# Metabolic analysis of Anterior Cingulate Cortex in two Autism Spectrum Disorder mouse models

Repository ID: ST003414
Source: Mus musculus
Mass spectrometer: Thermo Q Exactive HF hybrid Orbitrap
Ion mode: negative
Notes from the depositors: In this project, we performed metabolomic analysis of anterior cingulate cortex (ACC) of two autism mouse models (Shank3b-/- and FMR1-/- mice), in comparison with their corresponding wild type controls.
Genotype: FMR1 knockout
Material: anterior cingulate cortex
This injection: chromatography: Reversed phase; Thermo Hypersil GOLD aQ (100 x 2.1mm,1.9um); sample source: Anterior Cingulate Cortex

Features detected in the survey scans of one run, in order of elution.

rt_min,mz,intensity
14.44,305.2159,3.7e5
14.44,131.3212,3.3e5
14.44,505.1379,3.2e5
14.44,154.9479,3.2e5
14.44,640.2211,2.7e5
14.44,749.5326,2.6e5
14.44,769.3793,2.2e5
14.44,245.1947,2.2e5
14.44,388.1493,1.9e5
14.44,480.2109,1.8e5
14.44,420.2443,1.8e5
14.44,847.6277,1.6e5
14.44,181.0351,1.5e5
14.44,215.0052,1.4e5
14.44,535.1299,1.4e5
14.44,208.9220,1.3e5
14.46,1025.5665,9.4e5
14.46,435.1338,7.7e5
14.46,431.1550,6.4e5
14.46,168.9635,6.2e5
14.46,506.3492,6.1e5
14.46,445.2403,6.0e5
14.46,182.9790,3.1e5
14.46,489.2475,2.9e5
14.46,375.2367,2.8e5
14.46,200.9897,2.7e5
14.46,454.2560,2.6e5
14.46,356.2811,2.5e5
14.46,549.1453,2.5e5
14.46,566.2286,2.2e5
14.46,374.2399,2.1e5
14.46,419.2446,2.0e5
14.46,445.1740,1.9e5
14.46,418.2474,1.9e5
14.46,504.1409,1.7e5
14.46,699.4198,1.5e5
14.46,348.2463,1.3e5
14.47,578.3264,5.7e5
14.47,125.0703,5.1e5
14.47,600.2041,4.0e5
14.47,115.8982,3.3e5
14.47,431.3176,3.0e5
14.47,695.3147,2.8e5
14.47,428.2037,2.8e5
14.47,430.1587,2.6e5
14.47,125.0732,2.1e5
14.47,537.2346,2.1e5
14.47,864.4863,2.0e5
14.47,472.2116,1.7e5
14.49,388.2866,1.2e6
14.49,465.1255,1.1e6
14.49,552.3105,7.2e5
14.49,319.2285,6.9e5
14.49,1067.6123,4.7e5
14.49,612.3317,4.4e5
14.49,582.2820,4.3e5
14.49,642.3429,3.8e5
14.49,736.2628,3.3e5
14.49,473.1534,3.3e5
14.49,467.1224,3.2e5
14.49,464.1290,2.9e5
14.49,680.3427,2.5e5
14.49,433.2377,2.5e5
14.49,509.1327,2.3e5
14.49,951.4699,2.0e5
14.49,456.2101,1.9e5
14.51,820.5518,1.3e6
14.51,359.2421,1.3e6
14.51,315.2349,9.3e5
14.51,358.2459,7.3e5
14.51,347.2435,6.2e5
14.51,818.5933,6.1e5
14.51,429.1800,6.1e5
14.51,353.1430,5.1e5
14.51,430.1781,4.6e5
14.51,412.3439,4.5e5
14.51,541.4481,3.8e5
14.51,619.4468,3.6e5
14.51,434.2074,3.5e5
14.51,864.5780,3.4e5
14.51,311.2056,2.7e5
14.51,377.2326,2.2e5
14.51,485.2257,1.9e5
14.51,463.2521,1.5e5
14.52,463.2263,8.9e5
14.52,243.2153,7.4e5
14.52,608.3216,4.9e5
14.52,557.2889,4.6e5
14.52,392.2352,3.5e5
14.52,653.3025,3.4e5
14.52,425.2202,3.1e5
14.52,619.4234,3.0e5
14.52,455.2106,2.3e5
14.52,193.0157,2.2e5
14.52,351.2911,2.1e5
14.54,528.3106,1.2e6
14.54,882.5339,8.4e5
14.54,817.5810,7.0e5
14.54,618.3427,5.3e5
14.54,457.2372,4.8e5
